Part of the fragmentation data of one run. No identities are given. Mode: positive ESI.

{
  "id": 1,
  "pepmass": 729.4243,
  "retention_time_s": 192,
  "mz": [151.039, 177.112, 327.121, 335.176, 365.194, 367.211, 407.203, 725.471, 727.412, 729.424],
  "relInt": [2, 1, 1, 1, 2, 1, 2, 1, 2, 100]
}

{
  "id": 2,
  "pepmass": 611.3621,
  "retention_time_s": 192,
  "mz": [89.061, 181.056, 184.073, 283.160, 293.178, 327.077, 351.173, 367.205, 609.340, 611.362],
  "relInt": [2, 3, 2, 2, 2, 2, 2, 3, 4, 100]
}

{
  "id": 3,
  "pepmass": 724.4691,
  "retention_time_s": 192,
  "mz": [89.059, 133.084, 163.040, 351.182, 351.210, 367.223, 368.201, 407.209, 707.433, 724.470],
  "relInt": [20, 21, 7, 9, 9, 10, 7, 14, 14, 100]
}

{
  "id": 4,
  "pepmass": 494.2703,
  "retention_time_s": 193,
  "mz": [89.059, 133.085, 166.088, 188.102, 210.116, 254.144, 483.280, 491.259, 491.763, 494.270],
  "relInt": [10, 7, 10, 8, 5, 7, 9, 17, 9, 100]
}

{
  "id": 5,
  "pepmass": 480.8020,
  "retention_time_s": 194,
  "mz": [89.060, 133.085, 144.078, 155.098, 166.094, 177.113, 188.103, 199.121, 210.116, 479.265],
  "relInt": [84, 100, 35, 37, 27, 47, 33, 27, 23, 28]
}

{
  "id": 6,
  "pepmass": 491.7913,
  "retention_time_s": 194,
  "mz": [89.058, 133.085, 166.089, 177.111, 188.103, 210.116, 221.136, 232.130, 276.151, 484.286],
  "relInt": [100, 43, 65, 56, 41, 80, 42, 83, 48, 41]
}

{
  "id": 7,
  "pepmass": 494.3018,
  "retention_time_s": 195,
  "mz": [89.059, 102.067, 124.080, 133.085, 146.094, 155.099, 177.110, 199.125, 221.138, 265.162],
  "relInt": [91, 21, 19, 100, 13, 52, 73, 43, 31, 12]
}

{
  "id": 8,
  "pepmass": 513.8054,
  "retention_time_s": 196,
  "mz": [89.060, 133.086, 166.086, 177.114, 188.102, 210.116, 232.130, 276.158, 505.293, 505.804],
  "relInt": [70, 100, 38, 45, 47, 35, 73, 37, 62, 34]
}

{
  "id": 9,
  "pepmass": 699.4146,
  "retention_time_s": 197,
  "mz": [89.058, 167.106, 181.044, 243.072, 369.099, 428.209, 696.339, 697.349, 697.394, 699.413],
  "relInt": [3, 2, 4, 2, 2, 3, 2, 3, 3, 100]
}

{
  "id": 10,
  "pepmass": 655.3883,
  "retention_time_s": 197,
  "mz": [137.057, 184.067, 252.010, 337.192, 351.217, 495.218, 653.227, 653.273, 653.366, 655.385],
  "relInt": [4, 6, 4, 4, 4, 4, 5, 4, 9, 100]
}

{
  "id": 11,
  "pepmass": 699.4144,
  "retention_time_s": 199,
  "mz": [133.088, 181.048, 335.185, 343.102, 351.213, 359.143, 696.881, 697.246, 697.395, 699.415],
  "relInt": [2, 15, 2, 2, 3, 2, 2, 2, 3, 100]
}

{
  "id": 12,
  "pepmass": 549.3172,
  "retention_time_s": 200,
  "mz": [89.059, 133.085, 166.089, 177.111, 188.102, 199.123, 210.115, 232.129, 254.142, 549.318],
  "relInt": [94, 100, 48, 69, 46, 31, 28, 43, 32, 37]
}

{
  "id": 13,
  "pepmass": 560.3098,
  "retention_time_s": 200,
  "mz": [89.058, 133.084, 144.077, 177.109, 232.125, 549.318, 557.299, 557.814, 558.329, 560.309],
  "relInt": [4, 5, 4, 4, 4, 5, 8, 7, 6, 100]
}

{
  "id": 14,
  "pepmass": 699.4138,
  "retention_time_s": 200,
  "mz": [177.091, 181.050, 199.064, 209.080, 325.101, 416.197, 697.250, 697.358, 697.406, 699.411],
  "relInt": [3, 7, 2, 2, 3, 2, 24, 2, 5, 100]
}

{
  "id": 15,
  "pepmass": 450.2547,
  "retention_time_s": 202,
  "mz": [89.060, 109.099, 155.107, 179.106, 193.119, 201.096, 210.102, 229.075, 259.088, 433.256],
  "relInt": [45, 49, 47, 45, 44, 45, 53, 100, 47, 61]
}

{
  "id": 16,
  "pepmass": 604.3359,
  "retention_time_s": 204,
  "mz": [89.059, 133.085, 254.138, 298.171, 593.343, 593.847, 601.331, 601.860, 602.355, 604.336],
  "relInt": [8, 6, 3, 3, 6, 7, 7, 11, 11, 100]
}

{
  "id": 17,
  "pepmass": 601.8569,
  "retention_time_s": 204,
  "mz": [89.059, 133.086, 177.115, 232.129, 276.153, 590.879, 593.347, 593.845, 599.375, 601.857],
  "relInt": [64, 48, 19, 25, 27, 26, 57, 39, 21, 100]
}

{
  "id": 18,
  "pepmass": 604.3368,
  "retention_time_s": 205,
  "mz": [89.060, 133.087, 166.091, 177.111, 210.114, 593.347, 601.331, 601.854, 602.350, 604.338],
  "relInt": [6, 8, 4, 5, 5, 10, 10, 11, 10, 100]
}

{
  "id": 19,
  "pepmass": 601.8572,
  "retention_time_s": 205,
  "mz": [85.062, 89.058, 133.084, 177.109, 210.119, 232.124, 254.139, 593.344, 593.854, 601.860],
  "relInt": [30, 31, 81, 44, 39, 29, 44, 70, 59, 100]
}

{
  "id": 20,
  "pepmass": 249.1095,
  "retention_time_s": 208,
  "mz": [95.048, 101.022, 133.098, 143.052, 165.090, 187.090, 228.118, 229.058, 247.077, 249.110],
  "relInt": [2, 2, 3, 2, 2, 2, 3, 3, 5, 100]
}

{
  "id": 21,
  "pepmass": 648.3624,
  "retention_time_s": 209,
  "mz": [133.089, 166.086, 177.113, 276.154, 637.361, 637.878, 645.350, 645.885, 646.388, 648.361],
  "relInt": [5, 7, 4, 5, 4, 8, 11, 16, 18, 100]
}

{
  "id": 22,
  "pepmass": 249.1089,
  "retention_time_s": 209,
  "mz": [153.057, 178.077, 182.096, 201.083, 207.083, 227.212, 228.940, 231.134, 235.087, 249.110],
  "relInt": [4, 4, 4, 5, 4, 4, 4, 6, 4, 100]
}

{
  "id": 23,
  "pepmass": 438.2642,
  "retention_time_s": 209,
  "mz": [89.059, 133.087, 144.073, 146.094, 166.091, 177.111, 188.107, 210.114, 436.240, 436.283],
  "relInt": [100, 92, 34, 39, 38, 76, 38, 35, 26, 22]
}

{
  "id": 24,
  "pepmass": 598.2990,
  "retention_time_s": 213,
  "mz": [89.059, 124.999, 133.081, 146.092, 177.109, 184.072, 185.074, 595.365, 596.366, 598.299],
  "relInt": [4, 5, 2, 3, 3, 100, 4, 28, 8, 92]
}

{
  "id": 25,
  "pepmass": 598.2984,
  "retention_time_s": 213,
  "mz": [125.000, 155.097, 184.072, 185.077, 186.079, 595.226, 595.313, 595.364, 596.347, 598.298],
  "relInt": [3, 3, 98, 3, 2, 3, 5, 19, 10, 100]
}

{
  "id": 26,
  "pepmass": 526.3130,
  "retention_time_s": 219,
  "mz": [89.058, 133.084, 144.078, 155.099, 166.088, 177.109, 188.101, 199.125, 523.285, 524.293],
  "relInt": [100, 46, 31, 18, 35, 54, 24, 17, 30, 24]
}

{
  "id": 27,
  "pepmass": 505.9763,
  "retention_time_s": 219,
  "mz": [87.040, 89.058, 102.067, 124.080, 133.085, 155.100, 177.110, 243.152, 283.147, 503.222],
  "relInt": [20, 97, 31, 27, 100, 24, 74, 16, 16, 16]
}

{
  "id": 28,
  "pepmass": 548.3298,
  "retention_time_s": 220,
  "mz": [89.058, 102.067, 133.082, 166.089, 177.111, 188.098, 221.137, 276.154, 335.187, 545.300],
  "relInt": [84, 34, 100, 50, 60, 74, 32, 32, 32, 48]
}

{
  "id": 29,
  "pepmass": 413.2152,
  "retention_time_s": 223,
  "mz": [153.091, 155.093, 169.112, 257.131, 293.215, 395.236, 399.201, 411.197, 411.279, 413.216],
  "relInt": [13, 7, 6, 8, 7, 7, 6, 7, 9, 100]
}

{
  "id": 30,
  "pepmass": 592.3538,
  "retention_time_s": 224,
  "mz": [89.058, 133.086, 166.090, 177.114, 188.103, 221.114, 221.137, 309.170, 589.316, 590.305],
  "relInt": [100, 99, 66, 38, 32, 31, 31, 33, 39, 39]
}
